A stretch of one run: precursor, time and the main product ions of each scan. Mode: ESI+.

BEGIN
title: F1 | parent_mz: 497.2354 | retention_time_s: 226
m/z;rel. int.
497.2350;999
495.2366;50
END

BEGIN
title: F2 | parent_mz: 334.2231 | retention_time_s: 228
m/z;rel. int.
215.1277;999
216.1293;120
334.2186;120
171.1002;62
125.0934;53
END

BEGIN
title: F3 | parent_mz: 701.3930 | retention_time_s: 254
m/z;rel. int.
701.3913;999
133.0857;28
END

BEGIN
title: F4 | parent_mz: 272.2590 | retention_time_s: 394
m/z;rel. int.
272.2581;999
104.0696;152
END

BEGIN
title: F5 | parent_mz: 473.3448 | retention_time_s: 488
m/z;rel. int.
473.3454;999
115.9609;171
236.1465;63
213.9277;58
351.1268;53
END

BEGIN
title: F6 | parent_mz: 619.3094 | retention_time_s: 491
m/z;rel. int.
619.3111;999
500.3658;70
617.4249;56
499.3637;40
END

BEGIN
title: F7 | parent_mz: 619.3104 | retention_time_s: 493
m/z;rel. int.
619.3101;999
617.4262;90
499.3585;50
500.3709;33
END

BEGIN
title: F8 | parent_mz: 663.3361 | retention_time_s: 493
m/z;rel. int.
663.3356;999
543.3893;37
661.4494;27
561.3891;27
END

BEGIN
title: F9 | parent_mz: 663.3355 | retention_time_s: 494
m/z;rel. int.
663.3380;999
543.3815;64
133.0862;40
544.3937;40
661.4354;36
END

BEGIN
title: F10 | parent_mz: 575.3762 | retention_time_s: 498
m/z;rel. int.
575.3771;999
375.2013;38
END

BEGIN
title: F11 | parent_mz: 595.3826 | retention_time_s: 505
m/z;rel. int.
595.3817;999
END

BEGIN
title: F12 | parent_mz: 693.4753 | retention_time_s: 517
m/z;rel. int.
693.4750;999
END

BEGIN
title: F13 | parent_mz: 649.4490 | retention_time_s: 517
m/z;rel. int.
649.4490;999
END

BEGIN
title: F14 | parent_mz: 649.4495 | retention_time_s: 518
m/z;rel. int.
649.4498;999
END

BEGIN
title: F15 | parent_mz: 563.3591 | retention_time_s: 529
m/z;rel. int.
563.3567;999
561.4011;207
133.0834;90
144.0778;60
560.8578;53
END

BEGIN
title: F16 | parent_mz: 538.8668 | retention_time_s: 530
m/z;rel. int.
133.0838;999
333.1895;808
166.0882;759
144.0745;724
340.3212;588
377.2121;519
177.1123;487
283.2674;425
525.2805;390
END

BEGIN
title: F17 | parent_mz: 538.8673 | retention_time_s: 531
m/z;rel. int.
177.1115;999
333.1888;636
144.0759;525
289.1588;519
221.1401;460
188.1000;441
166.0880;402
END

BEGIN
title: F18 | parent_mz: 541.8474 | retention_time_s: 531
m/z;rel. int.
541.8453;999
377.1999;116
177.1117;115
133.0860;110
END

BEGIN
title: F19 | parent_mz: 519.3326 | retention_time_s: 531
m/z;rel. int.
519.3312;999
517.3681;187
188.1002;81
144.0740;67
377.2112;67
453.1697;54
451.1653;52
166.0854;46
297.0156;45
177.1133;44
END

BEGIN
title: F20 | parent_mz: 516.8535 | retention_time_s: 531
m/z;rel. int.
177.1126;999
133.0869;912
377.2168;666
265.1614;575
333.1932;480
END

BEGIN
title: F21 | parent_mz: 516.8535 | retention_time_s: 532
m/z;rel. int.
133.0834;999
221.1357;641
144.0733;486
177.1113;434
333.1849;416
377.2116;412
289.1602;321
END

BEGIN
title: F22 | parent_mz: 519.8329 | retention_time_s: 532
m/z;rel. int.
519.8334;999
517.3705;170
177.1105;117
144.0750;98
377.2107;63
END

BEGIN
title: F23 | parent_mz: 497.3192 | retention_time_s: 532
m/z;rel. int.
497.3175;999
144.0747;81
375.2004;76
177.1130;58
133.0858;57
166.0905;50
377.2133;45
427.2097;42
420.2315;42
END

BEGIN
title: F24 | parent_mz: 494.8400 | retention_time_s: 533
m/z;rel. int.
133.0849;999
333.1793;920
144.0782;890
177.1128;841
377.2104;560
481.2502;557
427.2039;415
END

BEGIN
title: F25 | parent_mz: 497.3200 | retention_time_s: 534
m/z;rel. int.
497.3176;999
133.0854;150
333.1879;112
177.1123;99
144.0751;93
289.1602;57
221.1390;51
166.0898;50
419.2269;49
427.2117;49
END

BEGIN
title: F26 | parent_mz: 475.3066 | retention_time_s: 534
m/z;rel. int.
475.3057;999
473.3456;127
133.0878;83
177.1127;75
144.0748;71
375.2110;53
333.1905;53
221.1368;52
377.2151;50
166.0912;49
END

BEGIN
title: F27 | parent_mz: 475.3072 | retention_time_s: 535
m/z;rel. int.
475.3078;999
473.3456;66
144.0726;63
133.0826;57
377.2100;49
289.1605;41
472.3026;38
END

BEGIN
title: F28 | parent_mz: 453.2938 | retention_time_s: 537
m/z;rel. int.
453.2935;999
144.0739;95
177.1150;95
333.1902;86
166.0976;76
450.2787;71
437.2426;67
END

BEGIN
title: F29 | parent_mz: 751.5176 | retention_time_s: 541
m/z;rel. int.
751.5174;999
END

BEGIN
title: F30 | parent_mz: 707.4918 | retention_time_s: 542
m/z;rel. int.
707.4915;999
END

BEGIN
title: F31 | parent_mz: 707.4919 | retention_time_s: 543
m/z;rel. int.
707.4916;999
177.1107;7
END

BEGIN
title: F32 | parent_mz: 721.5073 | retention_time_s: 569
m/z;rel. int.
721.5060;999
133.0878;41
END

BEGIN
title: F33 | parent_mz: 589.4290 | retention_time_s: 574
m/z;rel. int.
589.4268;999
589.3597;32
END

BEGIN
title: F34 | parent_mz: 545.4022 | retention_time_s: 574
m/z;rel. int.
545.4019;999
311.2941;23
END

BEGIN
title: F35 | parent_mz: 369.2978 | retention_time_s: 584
m/z;rel. int.
369.2963;999
324.3285;164
325.3262;54
END

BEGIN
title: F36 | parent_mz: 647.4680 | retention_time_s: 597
m/z;rel. int.
647.4702;999
177.1176;38
END

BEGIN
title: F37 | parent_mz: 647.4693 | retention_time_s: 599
m/z;rel. int.
647.4711;999
144.0746;31
END

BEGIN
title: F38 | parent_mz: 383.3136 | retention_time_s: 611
m/z;rel. int.
383.3136;999
214.2522;50
324.3314;37
368.3824;34
270.3115;32
338.3818;30
END

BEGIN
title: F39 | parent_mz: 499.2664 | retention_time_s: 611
m/z;rel. int.
499.2678;999
142.9386;119
419.3158;52
END

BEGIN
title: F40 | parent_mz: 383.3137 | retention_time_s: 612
m/z;rel. int.
383.3140;999
214.2519;52
368.3890;28
END

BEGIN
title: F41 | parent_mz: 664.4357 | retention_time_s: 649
m/z;rel. int.
664.4377;999
144.0765;135
177.1107;127
166.0904;53
END

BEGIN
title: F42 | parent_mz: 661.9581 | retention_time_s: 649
m/z;rel. int.
133.0833;999
177.1117;558
166.0886;550
333.1892;535
221.1407;369
421.2403;364
375.1934;343
659.4692;343
144.0751;303
END

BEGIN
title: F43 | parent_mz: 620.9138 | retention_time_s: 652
m/z;rel. int.
620.9088;999
144.0731;57
377.2191;57
133.0836;48
END

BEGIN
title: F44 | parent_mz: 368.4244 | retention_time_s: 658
m/z;rel. int.
368.4251;999
324.3223;71
145.0999;48
END

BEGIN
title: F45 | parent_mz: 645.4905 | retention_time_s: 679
m/z;rel. int.
645.4920;999
643.4617;21
END

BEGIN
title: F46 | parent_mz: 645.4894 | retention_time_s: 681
m/z;rel. int.
645.4914;999
643.4778;48
END

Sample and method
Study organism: Homo sapiens
Mass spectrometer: maXis
Health: no asthma
Material: child mattress dust
Dataset: Mattress Dust
Tags: asthma
Repository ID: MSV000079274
